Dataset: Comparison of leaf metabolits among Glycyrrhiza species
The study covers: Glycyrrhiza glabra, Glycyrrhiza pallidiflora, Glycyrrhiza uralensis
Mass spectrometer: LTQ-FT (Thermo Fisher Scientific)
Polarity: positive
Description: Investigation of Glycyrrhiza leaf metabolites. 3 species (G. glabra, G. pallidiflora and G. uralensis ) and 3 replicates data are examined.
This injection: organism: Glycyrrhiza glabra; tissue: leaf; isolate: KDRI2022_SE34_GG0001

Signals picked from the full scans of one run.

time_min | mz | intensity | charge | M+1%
29.33 | 308.001 | 5.1e4 | - | -
29.33 | 715.183 | 3.9e4 | 1 | 28
29.33 | 1065.311 | 2.9e4 | - | -
29.33 | 346.592 | 2.7e4 | 2 | 24
29.36 | 645.273 | 7.1e4 | 1 | 24
29.36 | 640.318 | 6.7e4 | 1 | 53
29.36 | 509.175 | 4.3e4 | - | -
29.36 | 486.157 | 3.0e4 | - | -
29.36 | 355.086 | 3.0e4 | - | -
29.36 | 461.239 | 2.7e4 | - | -
29.38 | 493.192 | 2.7e4 | - | -
29.44 | 817.241 | 3.0e4 | 1 | 40
29.44 | 438.086 | 2.9e4 | - | -
29.44 | 510.218 | 2.6e4 | - | -
29.49 | 933.252 | 4.3e4 | 1 | 43
29.49 | 567.171 | 2.8e4 | - | -
29.59 | 557.127 | 5.8e4 | 1 | 17
29.59 | 413.215 | 2.9e4 | 1 | 21
29.61 | 235.181 | 8.7e4 | - | -
29.66 | 235.180 | 1.2e5 | - | -
29.66 | 810.918 | 1.1e5 | - | -
29.66 | 811.420 | 4.6e4 | - | -
29.66 | 723.214 | 3.8e4 | 1 | 29
29.66 | 763.207 | 3.5e4 | 1 | 47
29.66 | 810.373 | 3.1e4 | 1 | 38
29.66 | 705.165 | 2.8e4 | 1 | 35
29.68 | 308.001 | 5.5e4 | - | -
29.68 | 673.139 | 3.6e4 | 1 | 42
29.68 | 271.188 | 2.7e4 | - | -
29.68 | 651.128 | 2.5e4 | 1 | 51
29.70 | 380.032 | 6.1e4 | - | -
29.70 | 235.177 | 5.8e4 | - | -
29.70 | 586.250 | 3.4e4 | 1 | 42
29.73 | 591.205 | 5.7e4 | 1 | 21
29.73 | 521.097 | 3.7e4 | 1 | 20
29.75 | 235.181 | 1.1e5 | 1 | 18
29.75 | 645.273 | 8.3e4 | 1 | 27
29.75 | 640.318 | 8.1e4 | 1 | 50
29.75 | 454.171 | 3.6e4 | 1 | 18
29.77 | 623.292 | 2.9e4 | 1 | 31
29.77 | 379.039 | 2.7e4 | - | -
29.84 | 494.260 | 1.2e5 | 1 | 19
29.86 | 499.215 | 9.7e4 | 1 | 24
29.86 | 459.223 | 4.3e4 | 1 | 17
29.86 | 810.400 | 3.4e4 | - | -
29.88 | 235.181 | 1.1e5 | - | -
29.88 | 642.297 | 4.3e4 | 1 | 28
29.91 | 647.253 | 5.3e4 | 1 | 29
29.91 | 492.208 | 4.6e4 | 1 | 24
29.91 | 744.236 | 4.2e4 | 1 | 26
29.91 | 497.163 | 4.1e4 | 1 | 20
29.91 | 377.042 | 3.7e4 | - | -
29.91 | 749.191 | 3.0e4 | 1 | 29
29.93 | 681.167 | 2.6e4 | - | -
29.96 | 509.166 | 1.2e5 | 1 | 21
29.96 | 688.214 | 4.5e4 | 1 | 27
29.96 | 688.234 | 4.2e4 | - | -
29.96 | 475.218 | 2.9e4 | - | -
29.96 | 693.169 | 2.7e4 | 1 | 41
29.99 | 709.165 | 5.2e4 | 1 | 31
29.99 | 709.186 | 3.3e4 | 1 | 37
29.99 | 817.242 | 3.2e4 | - | -
29.99 | 452.213 | 3.0e4 | - | -
29.99 | 731.180 | 2.6e4 | - | -
30.01 | 651.156 | 9.3e4 | 1 | 44
30.01 | 571.143 | 4.8e4 | - | -
30.01 | 567.099 | 3.8e4 | - | -
30.04 | 299.592 | 3.9e4 | 2 | 45
30.04 | 549.140 | 3.6e4 | 1 | 33
30.07 | 599.210 | 1.2e5 | 1 | 24
30.07 | 1214.415 | 4.4e4 | 1 | 46
30.07 | 374.141 | 2.7e4 | - | -
30.07 | 339.107 | 2.6e4 | - | -
30.09 | 972.336 | 1.2e5 | 1 | 46
30.09 | 1219.370 | 6.8e4 | 1 | 62
30.09 | 735.212 | 6.0e4 | 1 | 32
30.09 | 497.131 | 6.0e4 | 2 | 37
30.09 | 299.592 | 5.4e4 | 2 | 33
30.09 | 621.153 | 5.1e4 | 1 | 31
30.09 | 299.599 | 4.2e4 | 2 | 54
30.09 | 1197.388 | 3.8e4 | 1 | 69
30.09 | 675.187 | 3.4e4 | - | -
30.09 | 581.187 | 3.4e4 | - | -
30.09 | 618.171 | 3.3e4 | 2 | 60
30.09 | 977.269 | 3.2e4 | 1 | 52
30.09 | 977.229 | 3.2e4 | - | -
30.09 | 299.602 | 2.8e4 | 2 | 26
30.12 | 599.187 | 9.0e4 | 1 | 60
30.12 | 730.257 | 7.8e4 | 1 | 32
30.12 | 374.135 | 7.3e4 | - | -
30.12 | 713.229 | 4.3e4 | - | -
30.12 | 379.090 | 4.1e4 | 1 | 24
30.12 | 451.124 | 3.4e4 | - | -
30.12 | 621.192 | 3.1e4 | 1 | 31
30.12 | 473.106 | 3.1e4 | - | -
30.12 | 379.096 | 2.6e4 | - | -
30.14 | 1209.352 | 1.0e5 | 1 | 54
30.14 | 1231.334 | 6.7e4 | - | -
30.14 | 374.150 | 3.4e4 | - | -
30.17 | 989.256 | 4.7e4 | - | -
30.17 | 316.564 | 3.1e4 | - | -
30.19 | 701.194 | 6.4e4 | 1 | 25
30.19 | 380.032 | 5.7e4 | 1 | 27
30.19 | 492.244 | 3.6e4 | 1 | 27
30.19 | 316.571 | 3.2e4 | - | -
30.19 | 1238.343 | 2.7e4 | - | -
30.22 | 235.181 | 1.3e5 | 1 | 15
30.22 | 203.717 | 6.5e4 | 3 | 29
30.24 | 306.082 | 1.2e5 | - | -
30.24 | 633.133 | 6.5e4 | - | -
30.24 | 1224.326 | 3.4e4 | 1 | 35
30.24 | 631.137 | 3.1e4 | - | -
30.24 | 1221.217 | 2.7e4 | 1 | 68
30.24 | 203.715 | 2.6e4 | - | -
30.27 | 203.723 | 1.2e5 | 3 | 27
30.27 | 203.720 | 1.2e5 | 3 | 27
30.27 | 303.050 | 1.1e5 | - | -
30.27 | 306.071 | 4.8e4 | 2 | 19
30.27 | 309.998 | 4.7e4 | - | -
30.27 | 306.073 | 4.0e4 | 2 | 29
30.27 | 303.044 | 3.2e4 | - | -
30.29 | 465.103 | 9.9e4 | 1 | 28
30.29 | 203.718 | 8.2e4 | 3 | 23
30.29 | 203.719 | 6.8e4 | 3 | 19
30.31 | 933.252 | 5.8e4 | 1 | 39
30.31 | 204.051 | 3.5e4 | - | -
30.34 | 611.183 | 1.1e5 | 1 | 26
30.34 | 203.723 | 9.3e4 | 3 | 34
30.36 | 308.001 | 5.4e4 | - | -
30.36 | 1221.276 | 3.3e4 | - | -
30.39 | 1223.323 | 1.1e5 | - | -
30.39 | 935.214 | 8.8e4 | 2 | 97
30.39 | 345.571 | 5.2e4 | 2 | 35
30.39 | 316.564 | 4.0e4 | - | -
30.39 | 1240.292 | 3.6e4 | 2 | 127
30.39 | 494.260 | 3.5e4 | - | -
30.41 | 633.116 | 1.3e5 | 1 | 19
30.41 | 1245.304 | 7.4e4 | 1 | 36
30.41 | 774.247 | 6.8e4 | 1 | 35
30.41 | 665.264 | 6.6e4 | 1 | 21
30.41 | 611.118 | 6.3e4 | - | -
30.41 | 305.570 | 5.6e4 | - | -
30.41 | 630.108 | 3.9e4 | 2 | 61
30.41 | 376.030 | 3.8e4 | - | -
30.41 | 757.220 | 3.6e4 | - | -
30.41 | 204.058 | 3.0e4 | - | -
30.44 | 665.172 | 1.3e5 | 1 | 22
30.44 | 688.246 | 9.2e4 | 1 | 25
30.44 | 660.309 | 4.4e4 | 1 | 42
30.44 | 509.166 | 4.4e4 | - | -
30.44 | 779.202 | 4.4e4 | - | -
30.44 | 671.219 | 3.4e4 | - | -
30.44 | 271.188 | 2.9e4 | - | -
30.46 | 693.201 | 6.9e4 | 1 | 34
30.51 | 817.225 | 1.2e5 | 1 | 35
30.51 | 817.197 | 1.2e5 | 1 | 36
30.51 | 839.223 | 1.0e5 | 1 | 43
30.51 | 408.609 | 2.7e4 | - | -
30.55 | 486.209 | 3.5e4 | - | -
30.55 | 491.164 | 2.6e4 | - | -
30.55 | 855.188 | 2.6e4 | - | -
30.58 | 629.208 | 1.0e5 | 1 | 32
30.58 | 538.286 | 8.4e4 | - | -
30.58 | 309.998 | 4.5e4 | - | -
30.58 | 499.215 | 3.6e4 | - | -
30.58 | 503.232 | 3.4e4 | - | -
30.58 | 665.282 | 3.1e4 | 1 | 52
30.58 | 651.190 | 3.1e4 | - | -
30.58 | 543.222 | 3.0e4 | 1 | 16
30.58 | 485.239 | 2.7e4 | - | -
30.58 | 543.234 | 2.5e4 | - | -
30.62 | 538.229 | 7.1e4 | - | -
30.62 | 503.192 | 7.1e4 | 1 | 23
30.65 | 663.154 | 1.1e5 | 1 | 35
30.65 | 641.144 | 6.2e4 | 1 | 21
30.65 | 543.184 | 5.7e4 | - | -
30.65 | 540.244 | 4.6e4 | 1 | 28
30.65 | 545.200 | 4.4e4 | - | -
30.65 | 320.586 | 2.7e4 | - | -
30.68 | 308.001 | 5.2e4 | - | -
30.68 | 769.184 | 2.7e4 | 1 | 44
30.71 | 380.032 | 5.4e4 | 1 | 22
30.71 | 379.039 | 2.6e4 | - | -
30.73 | 552.302 | 6.5e4 | 1 | 18
30.73 | 557.257 | 5.4e4 | 1 | 22
30.73 | 487.209 | 5.1e4 | - | -
30.73 | 497.200 | 3.5e4 | - | -
30.73 | 492.244 | 3.3e4 | 1 | 29
30.73 | 487.223 | 2.9e4 | - | -
30.76 | 235.181 | 1.3e5 | - | -
30.76 | 487.199 | 6.1e4 | 1 | 18
30.76 | 447.223 | 5.1e4 | 1 | 19
30.76 | 465.233 | 5.0e4 | - | -
30.76 | 482.244 | 4.0e4 | 1 | 25
30.76 | 482.254 | 3.6e4 | 1 | 18
30.76 | 429.212 | 3.4e4 | 1 | 28
30.76 | 535.275 | 3.2e4 | - | -
30.82 | 451.124 | 1.3e5 | 1 | 17
30.82 | 380.032 | 4.5e4 | - | -
30.84 | 665.172 | 1.2e5 | 1 | 28
30.87 | 579.171 | 3.8e4 | - | -
30.87 | 542.224 | 3.5e4 | 1 | 33
30.87 | 547.179 | 2.7e4 | - | -
30.92 | 653.172 | 8.3e4 | 1 | 30
30.95 | 635.161 | 1.0e5 | 1 | 30
30.95 | 675.154 | 9.2e4 | 1 | 24
30.95 | 512.177 | 7.8e4 | 1 | 20
30.95 | 517.132 | 4.4e4 | - | -
30.97 | 566.238 | 1.2e5 | 1 | 28
30.97 | 670.199 | 4.8e4 | 1 | 47
30.97 | 377.042 | 3.7e4 | - | -
30.97 | 495.150 | 3.6e4 | 1 | 29
30.97 | 387.123 | 2.7e4 | 2 | 37
31.00 | 774.232 | 1.1e5 | 1 | 33
31.00 | 774.206 | 9.5e4 | 1 | 40
31.00 | 779.186 | 6.6e4 | 1 | 33
31.00 | 779.161 | 5.9e4 | 1 | 38
31.00 | 795.167 | 3.2e4 | - | -
31.00 | 387.113 | 2.9e4 | 2 | 38
31.02 | 757.182 | 3.8e4 | 1 | 26
31.02 | 757.205 | 3.0e4 | 1 | 26
31.02 | 509.166 | 2.8e4 | - | -
31.05 | 433.111 | 7.0e4 | - | -
31.05 | 388.233 | 3.7e4 | - | -
31.05 | 387.123 | 3.0e4 | - | -
31.11 | 235.181 | 1.1e5 | - | -
31.11 | 583.180 | 8.3e4 | 1 | 21
31.11 | 421.149 | 6.7e4 | 1 | 20
31.11 | 605.160 | 4.0e4 | 1 | 26
31.11 | 291.602 | 2.6e4 | - | -
31.14 | 433.100 | 4.2e4 | 1 | 22
31.14 | 455.095 | 3.1e4 | - | -
31.20 | 571.143 | 6.4e4 | 1 | 23
31.20 | 549.140 | 3.7e4 | 1 | 25
31.22 | 432.185 | 2.8e4 | - | -
31.24 | 235.180 | 1.2e5 | - | -
31.24 | 437.142 | 5.3e4 | - | -
31.24 | 492.244 | 2.9e4 | - | -
31.29 | 308.001 | 5.1e4 | - | -
31.31 | 437.142 | 9.1e4 | 1 | 21
31.33 | 432.187 | 9.7e4 | 1 | 28
31.33 | 566.238 | 3.2e4 | 1 | 30
31.36 | 380.032 | 5.1e4 | - | -
31.36 | 693.203 | 2.7e4 | 1 | 42
31.38 | 581.150 | 3.9e4 | 1 | 17
31.40 | 235.181 | 1.2e5 | - | -
31.43 | 843.257 | 6.8e4 | 1 | 43
31.43 | 514.286 | 4.7e4 | 1 | 28
31.43 | 441.173 | 2.8e4 | - | -
31.45 | 436.218 | 2.9e4 | 1 | 27
31.47 | 519.242 | 1.4e5 | 1 | 22
31.47 | 379.039 | 2.8e4 | - | -
31.49 | 1123.679 | 1.0e5 | - | -
31.49 | 572.234 | 6.2e4 | 1 | 39
31.49 | 577.190 | 5.9e4 | 1 | 26
31.54 | 503.249 | 3.9e4 | 1 | 20
31.56 | 538.286 | 4.9e4 | 1 | 16
31.56 | 543.242 | 4.9e4 | 1 | 21
31.56 | 609.256 | 4.7e4 | 1 | 49
31.56 | 469.354 | 2.9e4 | 1 | 26
31.58 | 810.416 | 1.3e5 | 1 | 45
31.58 | 742.293 | 8.0e4 | 1 | 38
31.58 | 1124.683 | 7.1e4 | - | -
31.58 | 747.248 | 6.1e4 | 1 | 38
31.58 | 545.202 | 5.6e4 | 1 | 24
31.58 | 309.998 | 4.6e4 | 1 | 20
31.58 | 810.373 | 2.8e4 | 2 | 93
31.61 | 810.400 | 3.5e4 | 2 | 92
31.61 | 614.245 | 2.5e4 | - | -
31.63 | 619.200 | 2.6e4 | - | -
31.70 | 411.184 | 3.2e4 | - | -
31.73 | 466.106 | 6.0e4 | - | -
31.73 | 513.134 | 4.2e4 | 2 | 75
31.73 | 287.054 | 4.0e4 | - | -
31.73 | 298.078 | 3.7e4 | - | -
31.76 | 807.285 | 7.7e4 | 1 | 32
31.76 | 410.178 | 4.7e4 | - | -
31.76 | 608.202 | 4.2e4 | 2 | 67
31.76 | 412.128 | 3.7e4 | - | -
31.76 | 614.641 | 3.6e4 | - | -
31.76 | 807.270 | 2.7e4 | - | -
31.79 | 802.330 | 1.3e5 | 1 | 42
31.79 | 449.108 | 1.2e5 | 1 | 34
31.79 | 617.123 | 1.1e5 | 1 | 21
31.79 | 415.137 | 1.0e5 | 1 | 24
31.79 | 297.583 | 1.0e5 | 2 | 27
31.79 | 617.138 | 8.6e4 | 1 | 17
31.79 | 1004.341 | 6.9e4 | 1 | 46
31.79 | 410.170 | 6.2e4 | 1 | 24
31.79 | 709.208 | 6.1e4 | 2 | 90
31.79 | 1009.296 | 6.1e4 | 1 | 45
31.79 | 298.084 | 5.5e4 | - | -
31.79 | 555.208 | 5.5e4 | - | -
31.79 | 393.144 | 5.2e4 | 1 | 15
31.79 | 297.586 | 4.4e4 | 2 | 62
31.79 | 297.581 | 4.4e4 | - | -
31.79 | 231.102 | 4.1e4 | - | -
31.79 | 297.575 | 3.7e4 | - | -
31.79 | 802.315 | 3.7e4 | 1 | 31
31.79 | 297.573 | 3.7e4 | - | -
31.79 | 595.124 | 3.6e4 | 1 | 35
31.79 | 802.287 | 3.6e4 | 1 | 44
31.79 | 393.151 | 3.4e4 | - | -
31.79 | 308.568 | 2.8e4 | - | -
31.81 | 235.181 | 1.3e5 | 1 | 9
31.81 | 596.160 | 1.1e5 | - | -
31.81 | 297.577 | 1.1e5 | 2 | 61
31.81 | 1189.326 | 9.6e4 | 1 | 73
31.81 | 1206.351 | 6.9e4 | 1 | 58
31.81 | 287.055 | 6.7e4 | - | -
31.81 | 308.574 | 3.6e4 | - | -
31.81 | 810.214 | 2.8e4 | - | -
31.81 | 1059.262 | 2.6e4 | - | -
31.84 | 1081.245 | 8.9e4 | 1 | 51
31.84 | 487.085 | 8.2e4 | 1 | 19
31.84 | 359.131 | 5.9e4 | - | -
31.84 | 614.140 | 5.6e4 | - | -
31.84 | 595.188 | 5.3e4 | - | -
31.84 | 380.032 | 5.0e4 | - | -
31.84 | 298.085 | 4.7e4 | - | -
31.84 | 377.042 | 3.5e4 | - | -
31.84 | 1125.686 | 3.0e4 | - | -
31.86 | 746.324 | 4.4e4 | 1 | 48
31.89 | 751.280 | 3.3e4 | - | -
31.89 | 774.231 | 3.1e4 | 1 | 36
31.89 | 457.240 | 2.8e4 | - | -
31.89 | 953.291 | 2.8e4 | - | -
31.89 | 319.139 | 2.6e4 | - | -
31.92 | 354.176 | 1.2e5 | 1 | 10
31.92 | 779.202 | 1.0e5 | 1 | 35
31.92 | 757.220 | 9.4e4 | 1 | 26
31.92 | 419.133 | 4.9e4 | 1 | 29
31.92 | 487.216 | 3.5e4 | - | -
31.92 | 774.206 | 3.3e4 | 1 | 38
31.95 | 359.132 | 1.1e5 | 1 | 16
31.95 | 721.235 | 6.0e4 | 1 | 30
31.95 | 695.274 | 4.6e4 | - | -
31.95 | 772.304 | 4.4e4 | - | -
31.95 | 417.248 | 4.1e4 | - | -
31.95 | 690.319 | 3.8e4 | - | -
31.95 | 449.179 | 3.6e4 | - | -
31.95 | 755.277 | 3.6e4 | - | -
31.95 | 359.123 | 2.6e4 | - | -
31.99 | 603.169 | 8.3e4 | 1 | 33
31.99 | 419.134 | 7.5e4 | 1 | 19
31.99 | 756.271 | 4.0e4 | - | -
31.99 | 377.042 | 3.6e4 | - | -
31.99 | 667.281 | 3.4e4 | 1 | 23
31.99 | 761.227 | 3.2e4 | - | -
31.99 | 457.227 | 3.0e4 | 1 | 18
31.99 | 581.164 | 2.9e4 | - | -
32.02 | 715.279 | 8.5e4 | 1 | 34
32.02 | 710.324 | 4.9e4 | - | -
32.02 | 693.297 | 2.6e4 | - | -
32.09 | 730.329 | 9.5e4 | 1 | 33
32.09 | 379.127 | 8.9e4 | 1 | 13
32.09 | 374.171 | 6.3e4 | 1 | 16
32.09 | 379.133 | 6.1e4 | - | -
32.09 | 380.032 | 5.7e4 | - | -
32.09 | 308.001 | 5.3e4 | - | -
32.09 | 713.268 | 4.4e4 | 1 | 26
32.09 | 735.248 | 4.2e4 | 1 | 32
32.09 | 751.248 | 3.6e4 | - | -
32.09 | 713.289 | 3.3e4 | 1 | 37
32.11 | 685.167 | 7.3e4 | 1 | 23
32.11 | 933.338 | 7.0e4 | 1 | 38
32.11 | 707.180 | 6.7e4 | 1 | 28
32.11 | 685.187 | 4.9e4 | - | -
32.11 | 1063.329 | 4.1e4 | 1 | 69
32.11 | 1058.373 | 2.8e4 | - | -
32.11 | 540.150 | 2.5e4 | - | -
32.13 | 555.208 | 1.3e5 | 1 | 22
32.13 | 572.212 | 4.6e4 | 1 | 35
32.19 | 308.001 | 4.4e4 | - | -
32.19 | 573.259 | 3.4e4 | - | -
32.19 | 577.167 | 2.6e4 | 1 | 33
32.23 | 635.161 | 7.1e4 | - | -
32.26 | 235.181 | 1.2e5 | - | -
32.28 | 499.215 | 7.3e4 | 1 | 23
32.28 | 494.260 | 5.5e4 | - | -
32.28 | 563.155 | 3.1e4 | - | -
32.33 | 628.260 | 6.7e4 | 1 | 30
32.33 | 633.216 | 5.7e4 | 1 | 22
32.36 | 235.181 | 1.1e5 | - | -
32.36 | 617.138 | 1.1e5 | 1 | 22
32.36 | 611.234 | 5.5e4 | - | -
32.36 | 308.576 | 4.4e4 | - | -
32.36 | 435.129 | 4.0e4 | - | -
32.36 | 648.223 | 3.3e4 | - | -
32.36 | 308.567 | 2.8e4 | - | -
32.36 | 338.075 | 2.6e4 | - | -
32.39 | 617.123 | 1.3e5 | 1 | 28
32.39 | 911.221 | 5.7e4 | 2 | 110
32.39 | 1203.441 | 3.0e4 | - | -
32.39 | 614.131 | 2.6e4 | 2 | 50
32.39 | 614.114 | 2.6e4 | 2 | 54
32.41 | 297.586 | 1.2e5 | - | -
32.41 | 1213.314 | 7.3e4 | 1 | 27
32.41 | 298.084 | 7.0e4 | - | -
32.41 | 441.194 | 4.7e4 | - | -
